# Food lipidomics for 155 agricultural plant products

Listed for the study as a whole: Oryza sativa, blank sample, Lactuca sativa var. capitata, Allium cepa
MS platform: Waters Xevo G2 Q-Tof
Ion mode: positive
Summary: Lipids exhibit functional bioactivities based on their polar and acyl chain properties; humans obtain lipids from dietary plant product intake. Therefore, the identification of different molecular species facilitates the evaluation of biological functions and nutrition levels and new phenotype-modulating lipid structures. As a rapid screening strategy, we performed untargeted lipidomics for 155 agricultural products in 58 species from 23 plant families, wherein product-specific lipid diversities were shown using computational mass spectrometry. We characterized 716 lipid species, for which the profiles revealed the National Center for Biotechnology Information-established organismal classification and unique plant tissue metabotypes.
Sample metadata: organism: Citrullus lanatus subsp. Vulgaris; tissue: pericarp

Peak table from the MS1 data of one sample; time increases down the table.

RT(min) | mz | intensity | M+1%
7.12 | 782.576 | 3.9e2 | -
7.12 | 551.421 | 3.4e2 | -
7.13 | 883.709 | 1.4e3 | -
7.13 | 817.619 | 1.2e3 | -
7.13 | 740.636 | 1.1e3 | -
7.13 | 169.130 | 1.1e3 | -
7.13 | 689.584 | 8.8e2 | -
7.13 | 726.616 | 8.6e2 | -
7.13 | 929.747 | 8.4e2 | -
7.13 | 873.596 | 5.4e2 | -
7.13 | 1450.986 | 3.8e2 | -
7.13 | 675.604 | 3.1e2 | -
7.16 | 171.146 | 8.3e2 | -
7.16 | 808.688 | 7.9e2 | -
7.16 | 690.617 | 6.3e2 | -
7.16 | 690.578 | 5.1e2 | -
7.16 | 868.671 | 4.1e2 | -
7.16 | 177.165 | 3.2e2 | -
7.19 | 680.601 | 8.2e2 | -
7.19 | 190.956 | 6.8e2 | -
7.19 | 690.492 | 5.5e2 | -
7.19 | 231.210 | 4.1e2 | -
7.22 | 962.767 | 8.4e2 | -
7.22 | 961.752 | 7.9e2 | -
7.22 | 894.533 | 4.7e2 | -
7.22 | 891.603 | 4.1e2 | -
7.23 | 1007.810 | 1.2e3 | -
7.23 | 183.149 | 9.5e2 | -
7.23 | 920.762 | 9.4e2 | -
7.23 | 726.666 | 4.3e2 | -
7.24 | 934.794 | 9.0e2 | -
7.24 | 626.621 | 5.5e2 | -
7.24 | 759.568 | 4.2e2 | -
7.25 | 167.035 | 4.8e2 | -
7.26 | 149.024 | 9.4e2 | -
7.26 | 607.603 | 6.6e2 | -
7.26 | 784.564 | 3.5e2 | -
7.26 | 739.688 | 3.3e2 | -
7.27 | 831.660 | 7.5e2 | -
7.27 | 537.442 | 5.2e2 | -
7.27 | 714.505 | 3.2e2 | -
7.28 | 689.591 | 9.8e2 | -
7.28 | 139.121 | 4.1e2 | -
7.28 | 853.733 | 9.6e2 | -
7.28 | 142.125 | 3.9e2 | -
7.28 | 427.388 | 3.8e2 | -
7.29 | 190.957 | 8.6e2 | -
7.29 | 778.625 | 7.9e2 | -
7.29 | 147.932 | 7.0e2 | -
7.29 | 199.173 | 6.3e2 | -
7.29 | 114.092 | 5.7e2 | -
7.29 | 852.695 | 4.3e2 | -
7.29 | 920.747 | 3.9e2 | -
7.29 | 780.566 | 3.5e2 | -
7.29 | 879.728 | 7.3e2 | 38
7.29 | 409.385 | 6.2e2 | -
7.30 | 594.473 | 7.3e2 | -
7.30 | 752.676 | 6.9e2 | -
7.30 | 207.161 | 4.4e2 | -
7.30 | 170.154 | 3.8e2 | -
7.30 | 665.627 | 3.6e2 | -
7.30 | 747.627 | 3.3e2 | -
7.30 | 728.695 | 3.3e2 | -
7.30 | 535.425 | 1.0e3 | -
7.30 | 155.118 | 7.9e2 | -
7.30 | 594.458 | 5.9e2 | -
7.30 | 873.592 | 4.0e2 | -
7.31 | 840.694 | 1.0e3 | 39
7.31 | 757.558 | 5.7e2 | -
7.31 | 831.648 | 5.5e2 | -
7.31 | 782.579 | 4.4e2 | -
7.31 | 892.749 | 3.8e2 | -
7.31 | 535.434 | 9.6e2 | -
7.31 | 651.414 | 5.2e2 | -
7.31 | 981.284 | 1.0e3 | 68
7.31 | 980.276 | 1.0e3 | -
7.31 | 392.288 | 5.4e2 | -
7.31 | 425.378 | 5.1e2 | -
7.31 | 338.339 | 5.1e2 | -
7.31 | 653.418 | 5.1e2 | -
7.31 | 156.136 | 4.8e2 | -
7.31 | 726.681 | 4.1e2 | -
7.31 | 429.377 | 3.2e2 | -
7.32 | 147.930 | 1.2e3 | -
7.32 | 171.151 | 9.7e2 | -
7.32 | 698.652 | 8.5e2 | -
7.32 | 690.594 | 3.3e2 | -
7.32 | 149.931 | 1.4e3 | -
7.32 | 872.585 | 1.2e3 | -
7.32 | 812.633 | 8.4e2 | -
7.32 | 139.123 | 5.3e2 | -
7.32 | 419.320 | 3.5e2 | -
7.33 | 129.106 | 5.4e2 | -
7.33 | 895.540 | 4.3e2 | -
7.33 | 114.094 | 3.5e2 | -
7.33 | 663.626 | 4.8e2 | -
7.34 | 171.148 | 7.7e2 | -
7.34 | 982.264 | 7.0e2 | -
7.34 | 740.670 | 4.6e2 | -
7.34 | 1467.011 | 3.6e2 | 87
7.34 | 409.379 | 6.0e2 | -
7.34 | 892.531 | 5.6e2 | -
7.34 | 142.122 | 4.0e2 | -
7.34 | 151.125 | 4.0e2 | -
7.35 | 170.129 | 1.3e3 | -
7.35 | 535.428 | 1.1e3 | -
7.35 | 190.957 | 9.6e2 | -
7.35 | 151.120 | 6.4e2 | -
7.35 | 251.130 | 6.2e2 | -
7.35 | 813.683 | 5.9e2 | -
7.35 | 893.544 | 5.3e2 | -
7.35 | 301.216 | 3.8e2 | -
7.35 | 830.653 | 9.1e2 | -
7.35 | 425.379 | 4.9e2 | -
7.35 | 537.430 | 4.4e2 | -
7.35 | 828.627 | 3.9e2 | -
7.35 | 114.090 | 3.4e2 | -
7.35 | 543.491 | 3.4e2 | -
7.35 | 147.932 | 1.1e3 | -
7.35 | 756.559 | 7.1e2 | -
7.35 | 155.112 | 6.5e2 | -
7.35 | 464.514 | 6.2e2 | -
7.35 | 301.222 | 4.8e2 | -
7.35 | 338.344 | 4.7e2 | -
7.35 | 156.141 | 4.3e2 | -
7.35 | 541.451 | 3.5e2 | -
7.36 | 188.957 | 1.1e3 | -
7.36 | 427.380 | 6.8e2 | -
7.36 | 419.312 | 5.2e2 | -
7.36 | 541.477 | 5.0e2 | -
7.36 | 908.763 | 9.2e2 | -
7.36 | 190.962 | 4.3e2 | -
7.36 | 111.092 | 3.7e2 | -
7.37 | 507.547 | 8.2e2 | 40
7.37 | 279.157 | 5.0e2 | -
7.38 | 540.469 | 1.1e3 | -
7.38 | 872.580 | 9.3e2 | -
7.38 | 692.606 | 5.1e2 | -
7.39 | 781.691 | 9.0e2 | -
7.39 | 832.683 | 4.2e2 | -
7.39 | 907.878 | 3.3e2 | -
7.40 | 893.541 | 7.7e2 | 29
7.41 | 920.309 | 1.1e3 | 86
7.41 | 830.664 | 9.8e2 | -
7.41 | 770.762 | 7.0e2 | -
7.41 | 620.633 | 6.7e2 | -
7.41 | 149.024 | 6.2e2 | -
7.41 | 710.698 | 6.2e2 | -
7.41 | 217.103 | 5.1e2 | -
7.41 | 726.726 | 3.6e2 | -
7.42 | 619.641 | 8.7e2 | -
7.42 | 711.706 | 5.1e2 | -
7.42 | 542.487 | 4.8e2 | -
7.42 | 726.682 | 3.5e2 | -
7.42 | 170.160 | 3.3e2 | -
7.43 | 663.643 | 5.1e2 | -
7.43 | 813.654 | 5.0e2 | -
7.43 | 664.668 | 4.2e2 | -
7.43 | 137.108 | 3.8e2 | -
7.43 | 743.640 | 3.3e2 | -
7.45 | 756.552 | 7.7e2 | -
7.45 | 171.132 | 5.9e2 | -
7.47 | 1184.933 | 1.2e3 | -
7.47 | 966.768 | 8.4e2 | -
7.47 | 1022.856 | 6.6e2 | -
7.47 | 1010.857 | 5.0e2 | -
7.47 | 967.829 | 4.1e2 | -
7.47 | 167.033 | 3.7e2 | -
7.50 | 149.930 | 6.7e2 | -
7.52 | 199.169 | 7.8e2 | -
7.52 | 444.372 | 6.8e2 | -
7.52 | 856.733 | 6.7e2 | -
7.52 | 654.659 | 4.6e2 | -
7.52 | 139.120 | 4.6e2 | -
7.52 | 894.557 | 3.8e2 | -
7.52 | 831.674 | 3.4e2 | -
7.53 | 854.718 | 1.3e3 | -
7.53 | 922.773 | 6.7e2 | -
7.53 | 747.676 | 5.5e2 | -
7.53 | 740.687 | 5.1e2 | 35
7.53 | 184.176 | 4.0e2 | -
7.53 | 409.387 | 3.6e2 | -
7.55 | 534.409 | 8.0e2 | -
7.56 | 183.144 | 1.3e3 | -
7.56 | 444.383 | 5.0e2 | -
7.56 | 873.577 | 4.4e2 | -
7.56 | 756.552 | 4.3e2 | -
7.57 | 880.739 | 9.0e2 | -
7.58 | 128.107 | 1.0e3 | -
7.58 | 745.640 | 8.6e2 | -
7.58 | 767.700 | 7.5e2 | 27
7.58 | 1008.840 | 5.8e2 | -
7.58 | 392.297 | 4.4e2 | -
7.58 | 450.356 | 3.3e2 | -
7.59 | 842.731 | 6.3e2 | -
7.59 | 155.118 | 5.9e2 | -
7.59 | 407.371 | 4.4e2 | -
7.59 | 690.522 | 4.3e2 | -
7.60 | 128.100 | 4.5e2 | -
7.61 | 613.557 | 1.4e3 | 56
7.61 | 658.611 | 9.6e2 | -
7.61 | 170.153 | 3.8e2 | -
7.61 | 659.634 | 3.7e2 | -
7.62 | 673.647 | 7.6e2 | -
7.62 | 539.453 | 4.4e2 | -
7.62 | 702.645 | 4.4e2 | -
7.62 | 669.596 | 3.9e2 | -
7.62 | 710.635 | 3.9e2 | -
7.62 | 700.624 | 3.4e2 | -
7.63 | 893.538 | 3.7e2 | -
7.63 | 894.555 | 3.7e2 | -
7.65 | 792.715 | 6.6e2 | -
7.65 | 928.792 | 5.3e2 | -
7.65 | 668.670 | 5.2e2 | -
7.65 | 945.770 | 4.2e2 | -
7.65 | 279.157 | 4.0e2 | -
7.65 | 726.697 | 3.6e2 | -
7.66 | 169.129 | 1.1e3 | -
7.66 | 696.721 | 9.3e2 | 36
7.66 | 171.147 | 6.6e2 | -
7.66 | 158.155 | 5.3e2 | -
7.66 | 1306.967 | 3.2e2 | -
7.67 | 682.705 | 7.0e2 | -
7.67 | 694.707 | 5.5e2 | -
7.67 | 793.702 | 5.5e2 | -
7.67 | 757.560 | 4.7e2 | -
7.67 | 679.675 | 4.6e2 | -
7.67 | 756.540 | 3.2e2 | -
7.68 | 693.687 | 7.4e2 | -
7.68 | 409.379 | 7.2e2 | -
7.68 | 427.381 | 5.5e2 | -
7.68 | 758.576 | 5.5e2 | -
7.68 | 167.036 | 4.5e2 | -
7.68 | 419.318 | 3.5e2 | -
7.68 | 985.843 | 3.2e2 | -
7.68 | 677.681 | 3.2e2 | -
7.70 | 139.119 | 5.0e2 | -
7.70 | 913.760 | 3.8e2 | -
7.70 | 1054.321 | 3.5e2 | -
7.72 | 155.115 | 7.8e2 | -
7.72 | 764.628 | 5.5e2 | -
7.72 | 873.589 | 3.7e2 | -
7.74 | 964.795 | 1.4e3 | -
7.74 | 1010.842 | 1.1e3 | 61
7.74 | 444.372 | 8.6e2 | -
7.74 | 938.823 | 6.6e2 | -
7.74 | 539.453 | 5.5e2 | -
7.74 | 940.805 | 4.1e2 | -
7.74 | 1024.862 | 4.1e2 | -
7.74 | 951.807 | 3.9e2 | -
7.74 | 553.439 | 3.7e2 | -
7.74 | 581.441 | 3.6e2 | -
7.74 | 129.102 | 3.2e2 | -
7.76 | 694.695 | 1.2e3 | -
7.76 | 908.770 | 8.9e2 | -
7.76 | 149.023 | 7.9e2 | -
7.76 | 968.813 | 5.7e2 | -
7.76 | 279.164 | 3.8e2 | -
7.76 | 654.666 | 3.2e2 | -
7.76 | 167.033 | 3.1e2 | -
7.78 | 769.710 | 7.1e2 | -
7.79 | 995.331 | 9.1e2 | -
7.79 | 930.798 | 4.3e2 | -
7.79 | 1217.912 | 3.2e2 | -
7.81 | 708.715 | 3.8e2 | -
7.82 | 170.129 | 1.4e3 | -
7.82 | 279.161 | 4.2e2 | -
7.82 | 1036.894 | 3.6e2 | -
7.82 | 129.107 | 3.3e2 | -
7.84 | 1283.999 | 6.9e2 | -
7.84 | 142.122 | 4.2e2 | -
7.84 | 647.662 | 4.1e2 | -
7.86 | 781.673 | 9.4e2 | -
7.86 | 171.149 | 6.2e2 | -
7.86 | 752.748 | 4.9e2 | -
7.88 | 645.584 | 1.2e3 | -
7.88 | 772.607 | 1.1e3 | -
7.88 | 787.559 | 7.4e2 | -
7.88 | 788.580 | 6.2e2 | -
7.88 | 151.074 | 5.7e2 | -
7.88 | 427.371 | 5.7e2 | -
7.88 | 685.621 | 5.3e2 | -
7.88 | 943.793 | 4.9e2 | -
7.88 | 747.608 | 4.1e2 | -
7.88 | 886.766 | 3.9e2 | -
7.90 | 125.108 | 6.5e2 | -
7.90 | 709.674 | 5.7e2 | -
7.90 | 754.688 | 4.6e2 | -
7.92 | 810.751 | 6.6e2 | -
7.92 | 155.119 | 5.3e2 | -
7.92 | 884.741 | 5.2e2 | -
7.92 | 392.283 | 5.0e2 | -
7.93 | 708.658 | 1.1e3 | -
7.93 | 114.091 | 3.7e2 | -
7.94 | 409.385 | 1.3e3 | -
7.94 | 746.672 | 9.8e2 | -
7.96 | 891.682 | 1.1e3 | -
7.96 | 794.726 | 1.0e3 | -
7.96 | 171.152 | 5.6e2 | -
7.96 | 893.540 | 5.3e2 | -
7.96 | 710.662 | 4.4e2 | -
7.96 | 156.139 | 4.0e2 | -
7.96 | 155.115 | 3.9e2 | -
7.96 | 958.826 | 3.5e2 | -
7.98 | 987.841 | 1.2e3 | -
7.98 | 926.792 | 1.1e3 | 65
7.98 | 712.652 | 7.2e2 | -
7.98 | 924.775 | 4.3e2 | -
7.98 | 953.808 | 4.2e2 | -
8.00 | 910.796 | 8.0e2 | -
8.00 | 1000.850 | 6.1e2 | 88
8.00 | 711.626 | 4.8e2 | -
8.00 | 950.788 | 4.2e2 | -
8.00 | 949.787 | 3.5e2 | -
8.01 | 926.816 | 1.1e3 | -
8.01 | 901.713 | 7.0e2 | -
8.01 | 147.938 | 4.0e2 | -
8.01 | 1038.893 | 3.7e2 | -
8.03 | 1012.847 | 9.9e2 | -
8.03 | 696.627 | 3.9e2 | -
8.03 | 903.729 | 3.7e2 | -
8.04 | 450.352 | 8.7e2 | -
8.04 | 952.824 | 4.9e2 | -
8.04 | 902.744 | 4.7e2 | -
8.04 | 137.107 | 3.3e2 | -
8.05 | 859.765 | 5.5e2 | -
8.06 | 858.749 | 9.0e2 | -
8.06 | 183.152 | 6.9e2 | -
8.06 | 783.752 | 4.4e2 | -
8.06 | 783.719 | 1.1e3 | 28
8.06 | 832.735 | 7.4e2 | -
8.06 | 1129.323 | 6.4e2 | -
8.06 | 1026.837 | 6.0e2 | -
8.06 | 1128.314 | 5.4e2 | -
8.06 | 824.748 | 5.2e2 | -
8.06 | 1130.311 | 4.7e2 | -
8.06 | 1026.882 | 4.5e2 | -
8.06 | 1285.995 | 3.9e2 | -
8.06 | 836.757 | 3.9e2 | 74
8.06 | 953.791 | 3.7e2 | -
8.06 | 158.155 | 3.4e2 | -
8.07 | 199.171 | 6.1e2 | -
8.07 | 1013.872 | 4.1e2 | -
8.07 | 823.760 | 3.6e2 | -
8.08 | 859.738 | 6.7e2 | -
8.08 | 788.708 | 5.7e2 | -
8.08 | 338.339 | 4.6e2 | -
8.08 | 902.723 | 4.4e2 | -
8.08 | 893.541 | 4.3e2 | -
8.08 | 170.156 | 3.7e2 | -
8.08 | 217.108 | 3.4e2 | -
8.10 | 702.677 | 5.7e2 | -
8.10 | 822.756 | 3.8e2 | -
8.10 | 795.741 | 3.4e2 | -
8.10 | 752.693 | 3.2e2 | -
8.11 | 774.695 | 7.9e2 | -
8.11 | 1012.856 | 7.2e2 | -
8.11 | 910.780 | 5.2e2 | -
8.11 | 775.715 | 5.2e2 | -
8.11 | 871.532 | 4.2e2 | -
8.11 | 392.294 | 4.1e2 | -
8.11 | 732.651 | 3.8e2 | -
8.11 | 781.686 | 3.2e2 | -
8.11 | 968.842 | 3.2e2 | -
8.13 | 728.645 | 1.0e3 | -
8.13 | 171.148 | 7.3e2 | -
8.13 | 672.627 | 4.8e2 | 42
8.13 | 875.783 | 4.5e2 | -
8.13 | 780.666 | 3.7e2 | 73
8.14 | 183.148 | 1.1e3 | -
8.14 | 923.795 | 7.6e2 | -
8.14 | 722.727 | 7.2e2 | -
8.14 | 685.642 | 7.0e2 | -
8.14 | 823.739 | 6.7e2 | -
8.14 | 721.711 | 5.7e2 | -
8.15 | 922.761 | 7.4e2 | -
8.15 | 665.660 | 6.2e2 | -
8.15 | 708.653 | 3.9e2 | -
8.16 | 810.754 | 5.3e2 | -
8.16 | 1068.340 | 9.7e2 | 103
8.16 | 893.522 | 6.2e2 | -
8.16 | 726.664 | 5.4e2 | -
8.16 | 1072.359 | 5.0e2 | -
8.16 | 797.738 | 4.4e2 | -
8.16 | 725.694 | 4.0e2 | -
8.17 | 1070.357 | 1.1e3 | -
8.17 | 746.680 | 8.0e2 | -
8.17 | 922.787 | 6.7e2 | -
8.17 | 894.541 | 4.6e2 | -
8.17 | 694.703 | 3.3e2 | -
8.17 | 871.563 | 8.2e2 | -
8.17 | 688.491 | 3.8e2 | -
8.17 | 707.670 | 3.7e2 | -
8.18 | 774.524 | 8.8e2 | 14
8.18 | 850.787 | 6.0e2 | -
8.18 | 177.164 | 5.8e2 | -
8.18 | 710.692 | 5.7e2 | -
8.18 | 663.647 | 5.6e2 | -
8.18 | 114.094 | 3.3e2 | -
8.18 | 771.518 | 1.1e3 | 52
